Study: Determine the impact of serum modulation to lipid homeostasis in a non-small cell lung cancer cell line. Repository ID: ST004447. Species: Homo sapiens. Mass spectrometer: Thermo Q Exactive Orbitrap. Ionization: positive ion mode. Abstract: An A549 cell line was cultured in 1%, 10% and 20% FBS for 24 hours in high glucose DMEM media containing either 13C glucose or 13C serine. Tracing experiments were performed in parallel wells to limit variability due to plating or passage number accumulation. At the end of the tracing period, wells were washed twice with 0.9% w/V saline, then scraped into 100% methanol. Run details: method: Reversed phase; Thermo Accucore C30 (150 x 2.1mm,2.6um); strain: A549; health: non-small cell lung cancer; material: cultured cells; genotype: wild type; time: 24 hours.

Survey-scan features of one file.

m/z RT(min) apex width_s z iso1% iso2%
810.598 18.07 2.5e7 12 - - -
718.563 18.08 1.4e6 6 - - -
818.603 18.09 3.9e6 13 1 45 -
783.620 18.09 1.4e6 17 - - -
772.584 18.10 3.2e7 14 1 48 18
751.600 18.10 2.4e7 9 1 44 7
1146.324 18.10 2.6e6 6 1 102 103
719.567 18.10 1.3e6 9 - - -
785.626 18.10 1.3e6 17 1 57 84
775.594 18.11 4.1e7 11 1 44 21
813.609 18.11 1.8e7 21 1 42 -
716.558 18.11 1.6e7 19 - - -
774.542 18.11 6.0e6 7 1 44 15
777.552 18.11 3.5e6 7 1 38 20
766.573 18.12 3.3e7 10 1 48 -
723.510 18.13 3.6e6 7 1 40 9
1342.926 18.14 1.3e7 5 1 93 41
663.453 18.15 1.2e8 7 1 47 11
680.479 18.15 1.1e8 7 1 47 11
607.390 18.15 5.6e6 7 1 34 8
799.594 18.15 2.8e6 9 1 41 24
770.587 18.15 1.8e6 9 - - -
327.077 18.15 1.5e6 6 1 21 -
551.328 18.15 1.4e6 7 1 41 -
825.609 18.15 1.2e6 13 1 55 38
792.589 18.16 2.0e7 12 1 48 -
708.511 18.16 5.4e6 7 1 47 12
685.434 18.16 4.9e6 6 1 45 11
796.584 18.16 4.3e6 8 1 38 -
764.573 18.16 1.4e6 9 1 53 -
692.558 18.17 7.6e6 11 1 41 13
822.599 18.17 1.9e6 12 1 49 24
695.568 18.17 1.5e6 11 - - -
766.539 18.17 2.3e7 6 1 47 23
769.548 18.17 6.3e6 6 1 42 -
788.519 18.18 1.2e6 5 1 50 20
704.522 18.19 1.3e6 7 1 43 -
709.553 18.20 5.1e6 5 1 37 9
700.586 18.20 1.2e6 11 - - -
730.537 18.21 2.1e6 5 1 37 -
674.511 18.23 3.4e6 6 1 40 10
717.562 18.24 6.4e6 19 - - -
494.565 18.25 2.1e6 6 1 34 -
817.622 18.25 2.0e6 11 - - -
757.546 18.26 1.5e6 7 1 33 -
749.518 18.27 1.8e6 6 - - -
724.527 18.28 1.1e8 6 1 46 15
727.537 18.28 4.9e7 6 1 41 16
733.557 18.28 1.0e7 7 - - -
746.509 18.28 4.7e6 7 1 44 9
731.550 18.28 4.6e6 6 - - -
754.537 18.28 3.6e6 6 1 42 -
821.636 18.28 3.0e6 9 1 59 93
583.508 18.28 2.4e6 6 1 45 12
825.649 18.28 2.1e6 9 1 41 50
819.629 18.28 2.0e6 10 1 77 -
815.616 18.29 7.1e6 21 1 44 -
798.599 18.29 2.9e6 10 - - -
744.589 18.30 7.6e6 6 - - -
818.626 18.30 1.4e6 9 - - -
750.542 18.31 3.3e7 7 1 50 16
753.552 18.31 1.7e7 6 1 40 18
742.574 18.31 1.1e7 9 1 41 -
801.609 18.31 3.6e6 9 1 43 39
772.525 18.31 1.4e6 7 1 47 14
768.589 18.32 3.2e7 7 1 46 13
794.604 18.33 2.7e7 7 1 47 13
771.599 18.33 1.4e7 6 1 35 13
836.614 18.33 7.6e6 7 1 80 37
839.624 18.33 7.5e6 7 1 47 51
781.632 18.33 3.6e6 7 1 41 64
779.625 18.33 3.2e6 7 1 54 -
785.605 18.33 1.6e6 6 - - -
797.613 18.34 7.3e6 7 1 38 -
777.619 18.34 2.3e6 6 1 52 -
718.574 18.35 2.8e7 11 1 45 10
727.603 18.35 1.6e6 12 - - -
834.599 18.36 2.2e7 5 1 51 -
721.584 18.36 6.5e6 11 1 41 17
847.642 18.36 1.3e6 5 1 56 78
729.611 18.37 1.7e6 11 1 60 -
737.578 18.37 4.9e7 7 1 52 27
747.612 18.37 4.3e7 6 1 58 79
684.202 18.37 4.2e7 8 1 65 45
745.606 18.37 4.0e7 6 - - -
746.609 18.37 3.3e7 6 - - -
744.603 18.37 3.1e7 6 - - -
751.626 18.37 2.3e7 6 1 51 80
755.640 18.37 1.8e7 6 1 49 90
759.653 18.37 1.1e7 6 1 38 53
820.617 18.37 1.5e6 5 1 35 -
728.607 18.37 1.2e6 11 - - -
734.568 18.38 7.2e7 7 1 44 16
743.599 18.38 3.1e7 6 - - -
742.595 18.38 2.7e7 6 - - -
741.592 18.38 1.9e7 7 - - -
740.589 18.38 1.8e7 6 - - -
550.627 18.38 5.2e6 6 1 37 8
538.518 18.39 1.2e6 6 1 38 -
731.605 18.40 1.1e7 7 1 42 16
766.674 18.40 1.7e6 8 1 53 -
775.632 18.42 1.1e8 10 1 39 -
700.526 18.42 3.2e6 8 - - -
704.557 18.42 1.8e6 16 1 37 -
793.600 18.43 1.5e6 12 - - -
791.595 18.43 1.2e6 5 - - -
781.652 18.44 1.3e7 10 1 53 82
763.594 18.45 4.1e8 11 1 51 27
769.613 18.45 1.4e8 10 - - -
789.677 18.45 3.3e6 8 - - -
729.552 18.45 1.7e6 7 - - -
701.530 18.45 1.5e6 8 - - -
760.585 18.46 6.5e8 10 1 47 19
771.619 18.46 1.7e8 10 1 67 94
770.616 18.46 1.3e8 10 - - -
768.610 18.46 1.0e8 10 - - -
767.607 18.46 8.7e7 10 - - -
777.639 18.46 5.3e7 11 1 34 40
803.629 18.46 1.2e7 9 1 50 13
785.666 18.46 9.5e6 10 1 41 64
782.564 18.46 6.5e6 16 1 50 -
791.684 18.46 1.3e6 10 1 25 -
785.573 18.48 4.3e6 15 - - -
571.577 18.49 3.9e6 6 1 36 9
1220.341 18.49 1.4e6 7 1 107 -
553.567 18.50 1.8e6 7 1 42 -
807.668 18.50 1.4e6 15 1 47 65
799.642 18.51 1.5e7 19 - - -
811.587 18.51 3.0e6 5 - - -
789.608 18.52 2.5e8 12 1 45 26
786.599 18.52 2.3e8 12 1 50 22
797.635 18.52 1.5e7 18 - - -
795.628 18.52 1.1e7 19 - - -
796.631 18.52 9.9e6 12 - - -
795.560 18.52 2.5e6 6 1 46 28
801.648 18.53 1.3e7 19 1 45 57
805.662 18.53 3.3e6 18 1 36 -
738.543 18.53 1.9e6 7 1 50 -
800.645 18.54 8.6e6 15 - - -
792.550 18.54 3.1e6 7 1 58 24
798.638 18.54 9.6e6 20 - - -
808.580 18.54 4.3e6 11 1 50 -
760.302 18.55 6.5e7 5 1 28 4
777.327 18.55 4.2e7 5 1 29 4
820.357 18.55 4.9e6 5 1 38 6
520.435 18.55 1.2e6 12 - - -
782.282 18.56 1.5e6 6 1 31 -
721.547 18.60 1.2e7 8 1 41 24
731.580 18.60 3.6e6 8 - - -
729.574 18.61 3.6e6 7 - - -
727.567 18.61 2.9e6 7 - - -
810.599 18.62 6.2e7 9 1 51 -
718.537 18.62 2.7e7 8 1 43 17
823.643 18.62 4.3e6 9 1 60 83
821.636 18.62 3.4e6 9 - - -
730.575 18.62 2.8e6 16 - - -
733.590 18.62 2.7e6 14 1 31 -
819.632 18.62 2.6e6 14 - - -
728.571 18.62 2.2e6 8 - - -
726.564 18.62 2.1e6 7 - - -
725.560 18.62 2.1e6 7 - - -
577.518 18.62 1.8e6 8 1 42 16
706.573 18.62 1.6e6 11 1 46 15
832.580 18.62 1.3e6 9 - - -
867.647 18.62 1.2e6 11 1 56 52
740.520 18.62 1.2e6 7 1 37 15
753.553 18.63 3.8e6 7 1 46 31
822.639 18.63 3.2e6 9 - - -
820.633 18.63 2.4e6 9 - - -
827.656 18.63 2.2e6 9 1 36 40
813.610 18.64 2.5e7 10 1 44 -
750.543 18.64 7.9e6 7 1 46 12
726.542 18.64 5.3e6 9 1 42 21
606.544 18.64 2.1e6 7 1 39 19
729.553 18.64 1.9e6 9 1 34 -
757.597 18.64 1.7e6 7 - - -
766.535 18.64 1.5e6 6 1 45 -
862.630 18.64 1.2e6 12 - - -
744.554 18.65 4.2e7 7 1 49 18
747.564 18.65 3.8e7 7 1 38 22
836.614 18.65 1.2e7 10 1 48 24
839.624 18.65 4.0e6 15 1 47 -
603.534 18.65 2.4e6 7 1 46 19
755.590 18.65 1.7e6 6 - - -
756.593 18.65 1.6e6 9 - - -
735.598 18.65 1.5e6 15 1 43 31
753.583 18.65 1.4e6 6 - - -
759.605 18.65 1.4e6 9 - - -
774.315 18.66 2.8e6 6 1 38 7
791.342 18.66 2.0e6 5 1 36 -
748.584 18.69 4.3e6 11 1 46 -
768.554 18.72 1.5e8 6 1 50 21
771.564 18.72 3.2e7 6 1 40 28
627.534 18.72 7.2e6 6 1 43 15
790.535 18.72 5.2e6 7 1 48 16
732.589 18.72 4.6e6 14 - - -
781.596 18.72 3.7e6 6 1 58 70
780.592 18.72 3.1e6 6 - - -
778.586 18.72 2.9e6 6 - - -
776.579 18.72 2.9e6 6 - - -
